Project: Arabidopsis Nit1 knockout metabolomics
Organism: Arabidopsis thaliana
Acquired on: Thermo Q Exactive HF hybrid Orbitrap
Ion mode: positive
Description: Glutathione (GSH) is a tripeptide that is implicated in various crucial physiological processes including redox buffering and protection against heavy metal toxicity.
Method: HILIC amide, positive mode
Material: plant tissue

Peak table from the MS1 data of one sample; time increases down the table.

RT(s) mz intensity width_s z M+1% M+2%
539 88.0758 5.8e6 17 - - -
539 258.1451 5.0e6 3 1 17 -
539 106.0500 3.0e6 6 - - -
539 273.1084 2.6e6 5 1 13 -
539 77.2805 2.1e6 5 - - -
539 146.0813 1.6e6 11 - - -
539 746.2349 1.4e6 3 1 29 -
539 77.2820 1.3e6 4 - - -
539 175.1191 1.1e6 7 - - -
541 100.0758 7.2e6 10 - - -
541 289.1509 6.1e6 4 1 15 -
541 287.1352 1.8e6 4 - - -
541 288.2285 1.3e6 3 - - -
541 61.0219 1.3e6 3 - - -
541 245.0901 1.0e6 3 - - -
541 188.1506 7.6e6 2 - - -
541 187.0712 5.0e6 2 - - -
541 339.1084 3.5e6 5 1 8 -
541 353.1240 6.4e6 4 1 9 -
541 314.1954 2.1e6 4 - - -
541 132.0478 1.2e6 11 - - -
541 427.1591 9.8e5 3 - - -
542 184.1173 2.6e6 2 - - -
542 206.0552 2.5e6 3 - - -
542 199.1315 2.4e6 4 2 30 -
542 222.0294 2.3e6 3 - - -
542 206.1522 7.4e6 5 2 22 -
542 550.2058 5.8e6 2 1 17 -
542 184.7603 1.8e6 3 - - -
542 183.3903 1.8e6 3 - - -
543 233.1610 7.5e6 3 - - -
543 492.1956 5.4e6 3 1 19 -
543 88.0394 4.1e6 2 - - -
543 91.7829 3.2e6 3 - - -
543 91.7847 1.9e6 3 - - -
543 184.7638 1.8e6 3 - - -
543 402.2366 1.2e6 2 - - -
543 219.1705 5.9e6 3 - - -
543 181.0616 2.1e6 3 - - -
543 86.0965 2.1e6 5 - - -
543 187.1612 2.0e6 4 - - -
543 183.3869 2.0e6 3 - - -
543 104.1071 1.9e6 3 - - -
543 287.1826 1.6e6 4 - - -
544 185.0709 5.2e6 4 - - -
544 124.9999 5.1e6 5 - - -
544 74.0237 8.7e6 3 - - -
544 304.1507 3.6e6 3 - - -
544 91.0582 3.3e6 3 - - -
544 70.0289 1.3e6 2 - - -
544 181.0578 1.3e6 5 - - -
544 187.1649 1.2e6 5 - - -
545 323.1090 2.9e6 2 - - -
545 136.0574 2.4e6 3 - - -
545 119.0532 2.4e6 3 - - -
545 135.0420 1.4e6 3 - - -
545 238.0382 8.3e6 5 1 8 -
545 77.2806 5.5e6 6 - - -
545 77.2820 3.3e6 6 - - -
545 261.0543 2.8e6 2 - - -
545 219.0978 2.0e6 8 - - -
545 242.0774 1.1e6 3 - - -
545 274.1116 9.7e5 2 - - -
545 166.0712 1.3e6 4 - - -
546 369.2500 7.3e6 3 1 23 -
546 162.0761 2.5e6 2 - - -
546 305.1460 1.3e6 3 - - -
546 180.0868 2.6e6 2 - - -
546 72.0809 6.4e6 2 - - -
546 60.0559 2.3e6 2 - - -
546 309.1462 2.3e6 6 - - -
546 97.0762 1.7e6 2 - - -
546 132.9824 1.3e6 2 - - -
546 129.3145 1.2e6 2 - - -
547 130.0501 7.2e6 2 - - -
547 142.0265 4.7e6 6 - - -
547 359.2280 3.0e6 2 - - -
547 163.0714 2.5e6 2 - - -
547 260.1973 1.8e6 4 - - -
547 309.1025 1.4e6 6 - - -
547 129.3127 9.9e5 2 - - -
547 172.1208 3.4e6 3 2 26 -
547 66.0684 2.3e6 2 - - -
547 222.0610 9.9e5 3 - - -
548 273.1083 8.0e6 6 1 13 -
548 300.1194 6.5e6 3 1 13 -
548 309.1127 3.5e6 6 - - -
548 292.1222 2.7e6 6 1 12 -
548 343.2342 2.6e6 2 - - -
548 196.9614 1.3e6 3 - - -
548 225.0871 1.1e6 3 - - -
548 312.1376 1.0e6 6 - - -
548 309.1624 9.8e5 4 - - -
548 337.1610 1.5e6 6 - - -
548 174.1603 1.2e6 2 - - -
549 252.1079 4.2e6 3 - - -
549 258.1562 2.6e6 3 - - -
549 360.1504 2.6e6 3 - - -
549 190.1319 1.6e6 2 - - -
549 372.2008 1.3e6 2 - - -
549 270.1005 1.3e6 2 - - -
549 344.1345 1.3e6 2 - - -
549 342.1400 1.1e6 4 - - -
549 188.1508 1.1e6 2 - - -
549 129.0659 1.0e6 16 - - -
550 321.1295 7.5e6 2 1 18 -
550 190.1574 5.7e6 3 - - -
550 84.0808 3.4e6 3 - - -
550 276.1193 2.8e6 2 - - -
550 189.8774 1.2e6 2 - - -
550 186.0213 1.2e6 2 - - -
550 188.4461 1.2e6 2 - - -
550 192.3781 1.2e6 2 - - -
550 128.0707 7.5e6 3 1 7 -
550 238.0923 6.7e6 10 1 13 -
551 259.0927 4.9e6 10 1 11 -
551 233.1611 1.9e6 3 - - -
551 266.0875 1.8e6 5 - - -
551 184.0280 1.4e6 3 - - -
551 124.0958 1.7e6 1 - - -
552 244.1659 1.4e6 2 - - -
552 98.9843 4.8e6 2 - - -
552 417.1605 1.1e6 3 - - -
553 256.0852 6.4e6 3 - - -
553 434.1872 3.8e6 3 1 15 -
553 177.0871 2.1e6 5 - - -
553 232.0817 1.7e6 7 - - -
553 395.1302 1.5e6 4 - - -
553 550.1982 1.0e6 2 - - -
553 439.1426 9.6e5 2 - - -
553 100.0758 7.9e6 4 - - -
553 173.1398 1.4e6 4 - - -
554 98.9843 3.5e6 3 - - -
554 74.0965 2.1e6 21 - - -
554 260.1719 2.4e6 3 1 13 -
554 288.1193 1.2e6 5 - - -
554 492.1929 1.1e6 3 1 14 -
555 235.0928 1.6e6 6 - - -
555 120.0656 1.2e6 17 - - -
555 274.0924 1.0e6 6 - - -
555 118.0863 2.8e6 2 - - -
555 184.0660 1.6e6 5 - - -
555 184.0833 1.4e6 6 - - -
555 234.1087 1.1e6 2 - - -
556 130.0500 8.5e6 15 1 6 -
556 275.1353 8.5e6 2 1 12 -
556 338.1560 5.6e6 4 1 11 -
556 293.0982 5.0e6 5 1 13 -
556 263.0877 4.5e6 10 1 10 -
556 263.1717 4.4e6 5 1 12 -
556 256.1294 2.1e6 13 1 12 -
556 77.5266 1.8e6 5 - - -
556 184.0645 1.7e6 7 - - -
556 247.1402 1.4e6 3 - - -
556 367.1399 1.2e6 6 - - -
556 282.1185 1.2e6 6 - - -
556 270.1077 1.1e6 8 - - -
556 77.5280 1.1e6 5 - - -
556 118.0864 2.7e6 2 1 5 -
556 431.2615 1.0e6 3 - - -
557 204.0869 5.8e6 3 1 9 -
557 364.1176 3.0e6 2 - - -
557 307.0963 4.7e6 2 1 11 -
557 165.0716 1.5e6 4 - - -
557 90.0551 1.2e6 17 - - -
558 74.0601 2.7e6 2 - - -
558 295.0598 2.6e6 3 1 13 -
559 165.0737 4.0e6 3 - - -
559 84.0445 3.9e6 6 1 4 -
559 74.0239 2.1e6 4 - - -
559 347.1404 1.7e6 3 - - -
559 111.0554 1.4e6 5 - - -
560 157.0745 2.6e6 5 1 9 -
560 100.0758 7.7e6 5 - - -
561 184.0698 1.7e6 4 - - -
561 259.1291 1.3e6 2 - - -
561 309.1296 7.5e6 2 1 13 -
561 170.0926 6.7e6 3 - - -
561 342.1398 1.5e6 1 - - -
561 367.1397 9.7e5 2 - - -
562 277.1509 5.0e6 2 - - -
562 343.1237 3.9e6 2 1 14 -
562 307.1978 3.7e6 2 - - -
562 248.1972 1.8e6 2 - - -
562 70.0647 1.5e6 3 - - -
562 293.1818 1.1e6 2 - - -
563 621.3195 1.1e6 3 - - -
563 177.9863 3.3e6 3 - - -
563 174.4842 3.3e6 2 - - -
563 621.4579 1.1e6 2 - - -
563 173.1883 9.9e5 4 - - -
564 70.0654 4.7e6 4 - - -
564 177.9833 3.5e6 3 - - -
564 697.4547 2.5e6 3 1 19 -
564 157.1084 2.0e6 5 - - -
564 87.3058 1.9e6 4 - - -
564 373.2447 9.6e5 3 - - -
565 172.3211 3.4e6 3 - - -
565 87.3075 1.1e6 4 - - -
565 205.1300 1.1e6 2 - - -
565 73.0638 9.8e5 3 - - -
566 175.0760 4.1e6 3 - - -
566 175.1595 3.3e6 5 - - -
566 114.1027 2.5e6 5 - - -
566 359.1889 1.7e6 8 - - -
566 197.1013 1.2e6 7 - - -
566 85.0761 1.1e6 4 - - -
566 175.7572 2.4e6 5 - - -
566 191.0663 1.2e6 2 - - -
566 218.1502 1.4e6 3 - - -
566 113.0710 1.0e6 6 - - -
567 109.0285 8.2e6 2 1 8 -
567 243.0267 4.5e6 3 - - -
567 106.0500 1.8e6 18 - - -
567 207.0054 1.6e6 2 - - -
567 132.1326 1.4e6 11 - - -
567 278.0638 1.1e6 3 - - -
567 306.2027 9.6e5 7 - - -
567 522.2034 8.5e6 3 1 23 -
567 88.0758 4.9e6 3 - - -
567 112.0870 2.1e6 10 - - -
567 72.0809 2.1e6 11 - - -
567 260.0533 1.6e6 2 - - -
567 175.7601 1.2e6 3 - - -
567 97.0286 1.0e6 3 - - -
568 145.0497 1.2e6 98 - - -
568 174.4859 1.1e6 3 - - -
568 351.2130 7.2e6 4 1 14 -
568 350.2290 6.2e6 5 - - -
568 244.0930 2.3e6 3 - - -
568 114.1027 2.1e6 7 - - -
569 221.1498 2.1e6 7 - - -
569 275.0529 1.8e6 2 - - -
569 84.0809 7.7e6 2 1 6 -
569 355.1551 3.0e6 4 - - -
569 276.1193 2.7e6 2 - - -
569 246.1816 1.7e6 3 - - -
569 74.0601 1.6e6 13 - - -
570 148.1101 1.1e6 3 - - -
570 284.0801 1.0e6 3 - - -
570 88.0758 5.5e6 2 - - -
570 304.2233 3.2e6 7 1 18 -
570 129.1023 2.6e6 4 - - -
571 307.1613 1.5e6 6 1 26 -
571 351.1877 1.1e6 5 - - -
571 412.2754 2.2e6 2 - - -
571 318.2027 2.0e6 3 1 9 -
572 393.2347 5.0e6 3 1 16 -
572 203.1028 4.0e6 3 - - -
572 293.2337 1.3e6 6 1 24 -
573 118.0863 2.8e6 9 - - -
573 134.0943 2.1e6 3 - - -
573 409.2296 1.5e6 3 - - -
573 98.9842 1.2e6 2 - - -
573 97.0762 1.2e6 4 - - -
573 316.1636 1.1e6 4 - - -
573 296.0978 9.7e5 7 - - -
573 260.0533 4.9e6 3 - - -
574 70.0653 7.4e6 3 - - -
574 273.1195 2.0e6 4 - - -
574 278.0638 2.0e6 5 - - -
574 301.2237 5.9e6 3 1 13 -
574 146.1653 5.0e6 9 1 8 -
574 246.1563 1.6e6 4 - - -
575 264.1921 1.6e6 2 - - -
575 522.2034 1.0e6 3 1 26 -
576 261.0373 5.7e6 5 1 8 -
576 204.1345 5.5e6 4 1 9 -
576 264.1081 2.5e6 5 - - -
576 247.1403 2.4e6 3 1 11 25
576 73.2938 2.0e6 4 - - -
576 237.0160 1.9e6 4 - - -
576 219.0055 1.7e6 4 - - -
576 273.0372 1.6e6 4 - - -
576 375.1985 1.4e6 3 - - -
576 246.0973 1.4e6 5 - - -
576 73.2952 1.3e6 5 - - -
576 178.0356 1.2e6 62 - - -
576 175.1280 1.2e6 4 - - -
576 284.1356 9.7e5 3 - - -
576 333.1407 9.7e5 2 - - -
576 262.1036 2.7e6 4 1 11 -
576 424.1024 2.7e6 3 1 15 -
576 319.1335 2.0e6 7 1 16 -
577 275.1239 2.0e6 3 1 12 -
577 358.1614 1.9e6 2 1 14 -
577 138.0894 1.4e6 4 - - -
577 437.2247 1.2e6 4 - - -
577 435.1369 1.1e6 2 1 19 -
578 74.0965 2.3e6 16 - - -
578 378.1156 1.9e6 3 1 15 -
578 321.1407 1.2e6 6 - - -
578 90.0551 1.0e6 63 - - -
578 88.0758 5.9e6 2 - - -
579 118.0864 3.3e6 6 - - -
579 360.1504 1.6e6 3 1 12 -
579 235.1291 1.2e6 5 - - -
580 102.0551 6.1e6 5 - - -
580 286.1400 2.7e6 2 1 14 7
580 221.1134 1.1e6 3 - - -
580 119.0816 1.4e6 6 - - -
580 106.0500 1.4e6 2 - - -
581 115.0867 2.9e6 4 - - -
581 421.1214 4.1e6 3 1 16 7
581 123.0554 3.7e6 4 1 6 -
581 332.5620 2.6e6 3 2 30 -
581 298.0971 1.1e6 4 - - -
581 248.0880 1.3e6 3 - - -
582 84.0445 2.4e6 3 - - -
582 74.0965 2.3e6 12 - - -
582 471.1825 2.1e6 5 - - -
582 61.0399 1.6e6 22 - - -
582 147.0765 7.5e6 20 - - -
582 88.0758 5.7e6 7 - - -
582 309.1295 5.5e6 9 1 13 -
582 118.0863 3.3e6 5 - - -
582 295.1138 3.3e6 7 - - -
582 258.1103 2.1e6 19 - - -
582 290.0985 1.5e6 3 1 16 -
582 308.1089 1.2e6 5 1 12 -
583 521.0672 6.4e6 3 1 15 -
583 207.0055 5.4e6 3 1 7 -
583 116.0707 5.2e6 9 - - -
583 258.1450 1.8e6 2 2 23 -
583 401.0611 1.5e6 2 - - -
583 273.1432 1.2e6 3 2 20 -
583 235.0927 1.2e6 6 - - -
583 455.1509 1.2e6 2 - - -
583 444.1034 1.2e6 3 1 14 -
583 293.0982 9.8e5 6 1 18 -
583 109.0285 1.6e6 4 1 10 -
584 98.9843 7.4e6 3 - - -
584 502.1163 3.1e6 2 1 16 10
584 306.0950 1.2e6 3 - - -
584 248.1243 1.0e6 3 - - -
584 200.0320 1.0e6 4 - - -
584 277.1397 4.3e6 2 1 13 -
584 306.6540 1.5e6 3 2 29 -
584 374.1297 4.9e6 5 1 15 -
584 293.1168 1.5e6 3 - - -
585 595.1039 1.9e6 2 1 21 -
585 304.1617 7.1e6 3 1 9 -
585 380.1321 1.9e6 2 - - -
585 83.7666 1.2e6 2 - - -
585 669.1405 1.0e6 2 - - -
586 106.0500 1.5e6 11 - - -
586 285.1196 1.0e6 3 1 9 -
586 130.0500 8.4e6 4 - - -
586 84.0445 2.2e6 7 - - -
586 251.1602 1.6e6 4 1 13 -
586 251.1667 1.3e6 3 2 21 -
586 177.0871 1.2e6 4 1 7 -
586 276.1556 1.1e6 4 - - -
587 301.6541 1.1e6 2 2 24 -
587 88.0758 5.8e6 7 - - -
587 102.0551 4.3e6 5 - - -
587 265.1396 1.9e6 4 1 11 -
587 233.1246 1.3e6 2 - - -
587 302.1172 9.6e5 3 1 21 15
588 164.0740 5.3e6 6 - - -
588 131.1292 2.2e6 4 - - -
588 301.2237 1.2e6 3 - - -
588 309.1657 9.9e5 5 1 15 -
589 88.0757 5.1e6 3 - - -
589 662.2144 2.2e6 4 1 28 -
589 272.0726 2.0e6 6 1 19 -
589 133.0278 4.2e6 2 - - -
590 168.0656 5.4e6 2 1 9 -
590 207.0977 2.3e6 2 - - -
590 98.0601 1.4e6 5 - - -
590 144.0656 6.2e6 3 1 6 -
590 262.1401 5.4e6 2 1 10 -
590 126.0550 2.2e6 3 1 3 -
590 96.0445 2.1e6 3 - - -
590 608.0892 1.8e6 3 1 24 -
590 339.1401 1.3e6 12 1 17 -
590 128.0707 1.1e6 61 - - -
591 133.0278 4.2e6 4 - - -
591 290.1461 2.3e6 2 1 13 -
591 248.0219 1.2e6 5 - - -
592 251.1603 1.2e6 4 1 14 -
593 298.1876 1.7e6 3 1 11 -
593 84.0445 2.2e6 4 - - -
593 187.0003 2.1e6 6 - - -
593 148.0600 1.5e6 29 - - -
593 133.0609 1.3e6 27 - - -
593 102.0551 2.6e6 4 - - -
593 359.0853 1.6e6 3 1 8 -
594 323.1087 1.8e6 2 - - -
595 486.1454 1.7e6 3 1 12 -
595 293.6999 1.6e6 3 2 26 -
596 88.0758 5.6e6 3 - - -
596 309.1658 2.5e6 5 1 14 -
596 74.0965 2.2e6 9 - - -
596 106.0500 1.5e6 17 - - -
596 295.1503 6.5e6 4 1 12 -
596 118.0652 1.7e6 2 - - -
596 318.0588 1.5e6 3 1 8 -
596 390.0799 1.5e6 3 1 12 -
598 444.1351 3.4e6 2 1 17 -
